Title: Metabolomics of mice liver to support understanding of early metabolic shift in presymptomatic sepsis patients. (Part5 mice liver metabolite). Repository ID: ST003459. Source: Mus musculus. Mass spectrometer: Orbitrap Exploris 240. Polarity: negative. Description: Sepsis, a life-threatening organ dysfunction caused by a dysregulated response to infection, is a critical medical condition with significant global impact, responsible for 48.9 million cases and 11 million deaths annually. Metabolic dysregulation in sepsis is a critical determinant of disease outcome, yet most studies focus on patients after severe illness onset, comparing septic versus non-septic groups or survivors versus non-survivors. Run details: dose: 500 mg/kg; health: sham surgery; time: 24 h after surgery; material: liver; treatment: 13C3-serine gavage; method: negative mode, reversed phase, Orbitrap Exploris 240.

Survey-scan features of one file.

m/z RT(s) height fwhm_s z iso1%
162.839 55 3.7e5 6 - -
160.842 55 3.6e5 6 - -
126.881 55 3.0e5 6 - -
229.874 55 3.0e5 47 - -
136.910 55 3.0e5 6 - -
135.902 60 1.7e6 4 - -
158.978 60 4.6e6 4 1 12
174.956 60 3.6e6 4 1 3
235.926 60 2.8e6 57 1 5
272.959 60 2.3e6 4 1 28
130.984 60 2.0e6 4 1 2
146.961 60 7.8e5 4 - -
288.937 60 7.5e5 4 1 15
304.908 60 4.9e5 4 1 19
163.941 60 3.1e5 53 - -
402.917 60 3.0e5 3 1 29
304.871 61 3.1e5 4 1 22
207.931 62 1.1e6 55 - -
170.833 62 3.4e5 4 - -
68.996 63 8.2e5 3 - -
199.070 64 3.6e5 2 - -
112.986 65 9.9e6 3 1 2
128.960 65 4.6e6 3 - -
164.957 65 1.7e6 3 - -
213.086 65 8.5e5 3 - -
248.960 65 7.7e5 3 - -
180.973 65 7.6e5 3 1 2
178.880 65 5.7e5 2 - -
145.098 65 4.4e5 3 - -
96.970 65 9.6e6 3 - -
78.959 65 1.8e6 5 - -
180.931 65 1.1e6 2 - -
155.874 65 1.0e6 4 - -
157.872 65 6.6e5 2 - -
342.984 65 3.4e5 3 - -
232.902 65 3.0e5 3 - -
259.022 66 2.4e6 5 1 9
102.957 66 5.3e5 3 - -
217.030 67 5.6e5 2 - -
289.033 67 3.4e5 4 - -
197.808 67 5.3e7 3 - -
195.811 67 4.5e7 3 - -
199.805 67 2.5e7 3 - -
132.868 67 1.9e6 5 - -
104.035 67 1.8e6 3 1 5
207.837 67 1.6e6 3 - -
134.865 67 1.5e6 5 - -
205.840 67 1.4e6 3 - -
202.079 67 1.3e6 4 1 12
171.006 67 1.0e6 3 - -
136.863 67 7.1e5 5 - -
163.847 67 6.1e5 3 - -
161.850 67 5.5e5 3 - -
209.834 67 5.0e5 2 - -
125.873 67 4.6e5 3 - -
124.007 68 1.5e7 3 1 3
132.030 68 2.8e6 3 1 5
154.062 68 1.9e6 3 1 6
249.022 68 6.2e5 2 - -
147.030 68 5.0e5 5 - -
131.046 68 4.7e5 4 - -
286.978 68 3.3e5 2 - -
129.019 68 3.2e5 5 - -
178.815 68 3.0e5 3 - -
110.985 69 1.6e6 3 - -
191.020 69 8.8e5 5 1 8
271.827 69 7.7e5 3 - -
273.824 69 7.6e5 2 - -
193.035 69 5.0e5 4 - -
168.043 69 5.0e5 3 - -
228.064 69 4.9e5 3 - -
300.049 69 3.3e5 4 - -
275.821 69 3.1e5 2 - -
231.932 69 1.5e7 7 - -
187.942 69 1.2e7 7 - -
160.842 69 8.9e6 5 1 2
164.836 69 3.0e6 5 1 3
232.931 69 1.7e6 7 1 17
188.942 69 1.2e6 7 1 17
214.049 69 8.1e5 3 - -
229.937 69 7.7e5 7 - -
157.931 69 6.7e5 7 - -
185.947 69 6.0e5 7 - -
143.952 69 5.4e5 7 - -
229.012 69 5.3e5 3 1 7
175.942 69 4.2e5 7 - -
186.934 69 3.5e5 8 - -
233.930 69 3.4e5 7 - -
141.936 69 3.2e5 7 - -
191.067 69 3.1e5 3 - -
189.940 69 3.0e5 8 - -
68.996 70 7.2e5 3 - -
161.057 70 3.4e5 3 - -
170.833 70 2.9e5 4 - -
195.051 71 1.6e7 4 1 10
324.094 71 1.4e6 3 1 12
177.040 71 3.6e5 3 - -
145.062 71 3.4e6 3 1 6
112.986 72 2.5e6 3 - -
118.051 72 1.9e6 3 1 4
